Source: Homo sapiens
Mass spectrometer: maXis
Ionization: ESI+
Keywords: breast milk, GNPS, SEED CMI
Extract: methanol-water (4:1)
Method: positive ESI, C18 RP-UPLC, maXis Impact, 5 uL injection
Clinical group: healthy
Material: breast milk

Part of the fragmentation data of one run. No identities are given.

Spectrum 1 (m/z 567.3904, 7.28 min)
Ion m/z  RA
163.0094  81
265.1519  141
267.1682  208
283.1572  147
285.1743  347
300.9081  74
301.1686  586
302.1713  79
303.1835  999
304.1788  151
306.7648  71
321.1946  370
324.2125  89
343.2046  105
447.7239  97
451.0080  79
565.2602  85
567.3928  174

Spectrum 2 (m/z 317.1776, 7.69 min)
Ion m/z  RA
93.0699  60
105.0312  69
107.0482  63
146.9943  104
149.0600  116
149.9418  79
161.0085  61
165.0069  78
173.0243  57
215.0688  59
239.0926  69
245.1064  89
263.1042  71
270.1808  58
271.1221  76
279.1283  82
287.1740  86
317.1771  999

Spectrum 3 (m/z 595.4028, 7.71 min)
Ion m/z  RA
301.2022  28
317.1790  745
318.1815  141
335.1893  999
336.1920  177
337.1922  46
353.1941  24

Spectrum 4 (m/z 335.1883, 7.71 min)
Ion m/z  RA
131.0001  119
140.9845  122
153.9926  90
155.9911  92
165.0054  102
167.0024  111
169.0164  89
170.9921  184
174.9900  189
189.0043  277
197.0136  91
223.0362  90
225.0405  88
297.1371  90
317.1802  678
318.1861  103
333.1436  155
335.1886  999

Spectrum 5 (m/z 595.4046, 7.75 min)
Ion m/z  RA
301.2021  28
317.1777  700
318.1805  194
319.1574  28
335.1893  999
336.1947  144
337.2023  28
353.1989  46

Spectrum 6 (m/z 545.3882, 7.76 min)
Ion m/z  RA
110.9746  31
317.1789  730
318.1846  118
335.1899  999
336.1954  197
337.1872  22

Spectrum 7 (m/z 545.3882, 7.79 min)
Ion m/z  RA
203.0636  24
223.0830  22
226.0472  22
229.9173  23
283.1298  24
312.0081  22
316.1303  23
317.1781  788
318.1772  183
319.1778  42
320.2112  24
321.1952  27
335.1908  999
335.2548  30
336.1926  189
337.2118  33
353.1988  26
379.1795  22

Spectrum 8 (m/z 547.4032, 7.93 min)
Ion m/z  RA
123.1197  52
128.9831  47
190.9680  55
217.0928  42
220.0513  44
232.1536  40
257.1103  50
293.1780  183
294.1826  65
311.1884  999
312.1932  287
329.2010  892
329.2979  40
330.2018  136
331.2224  101
332.2211  56
347.2065  54
415.1516  42

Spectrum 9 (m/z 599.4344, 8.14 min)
Ion m/z  RA
319.1940  235
320.2004  56
337.2047  999
338.2090  180
355.2146  231
356.2186  71

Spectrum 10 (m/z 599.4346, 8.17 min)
Ion m/z  RA
319.1945  220
320.1970  54
321.2040  22
321.2190  26
335.1891  21
337.2047  999
338.2091  141
339.2170  22
355.2114  200
356.2186  34

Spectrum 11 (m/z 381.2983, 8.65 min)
Ion m/z  RA
130.9997  262
143.0003  262
144.9947  195
149.0111  223
156.9823  200
157.0184  214
169.0178  228
170.9946  485
174.9908  700
181.0535  297
185.0116  459
187.0052  323
189.0057  999
190.9999  297
199.0260  332
203.0202  435
205.0179  273
381.2957  198

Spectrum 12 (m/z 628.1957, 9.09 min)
Ion m/z  RA
167.0520  167
223.0644  598
225.0440  301
266.9979  191
268.9840  116
281.0501  134
285.0076  303
286.0116  112
287.0055  134
299.0610  476
341.0172  148
355.0690  999
356.0740  313
359.0265  420
362.0345  160
371.1021  255
373.0849  310
625.0378  110

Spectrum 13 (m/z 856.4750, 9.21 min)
Ion m/z  RA
104.1072  181
123.1180  49
184.0704  60
256.1633  46
270.0096  49
283.0218  67
283.9992  61
305.9804  999
306.9756  113
479.3287  46
566.1741  51
599.5293  56
602.2556  57
779.9625  45
853.5178  44
856.4767  120

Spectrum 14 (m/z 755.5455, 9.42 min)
Ion m/z  RA
146.9826  35
175.1367  57
184.0740  999
185.0733  33
203.1832  38
331.2115  33
361.2719  40
363.2857  93
389.2493  43
389.3096  44
390.2543  37
392.2977  58
447.2954  54
505.3391  47
570.5166  34
573.4830  42
694.5211  35
697.4798  35

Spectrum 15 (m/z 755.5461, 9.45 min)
Ion m/z  RA
115.0754  33
117.0921  53
157.1279  36
175.1341  57
184.0732  999
185.0770  31
233.1742  40
332.2100  50
361.2725  68
363.2922  76
364.2955  35
389.2530  39
389.3002  34
392.2974  35
447.2890  39
573.4831  44
737.5022  32
738.5211  44

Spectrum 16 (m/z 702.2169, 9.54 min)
Ion m/z  RA
167.0561  146
184.0733  297
223.0634  548
225.0435  382
281.0516  118
285.0077  281
299.0607  638
300.0588  151
341.0206  108
355.0720  999
356.0714  317
357.0707  185
359.0298  567
360.0280  181
371.1064  161
373.0865  132
429.0921  206
431.0874  109

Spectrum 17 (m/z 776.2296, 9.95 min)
Ion m/z  RA
149.0436  87
167.0575  179
223.0662  171
225.0435  186
281.0539  139
285.0107  164
297.0865  87
299.0631  321
300.0668  92
355.0703  999
356.0716  289
357.0739  125
359.0261  339
371.0999  281
372.0998  124
373.0838  115
375.0757  90
429.0914  185

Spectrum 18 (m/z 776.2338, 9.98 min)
Ion m/z  RA
167.0549  131
223.0611  233
224.0620  121
225.0436  162
266.9992  105
281.0509  197
285.0116  225
299.0635  464
300.0633  120
301.0669  117
355.0690  999
356.0737  343
357.0722  164
359.0276  458
371.1059  265
372.1009  148
373.0760  227
429.0886  166

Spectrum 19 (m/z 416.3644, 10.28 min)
Ion m/z  RA
109.0664  51
122.0784  56
123.0986  47
124.0908  46
150.0698  227
151.0751  999
152.0796  120
171.9510  48
175.1121  44
177.0928  111
178.1018  48
189.0070  46
191.1066  253
282.9849  49
283.0700  55
366.2003  43
387.1205  50
416.3613  241
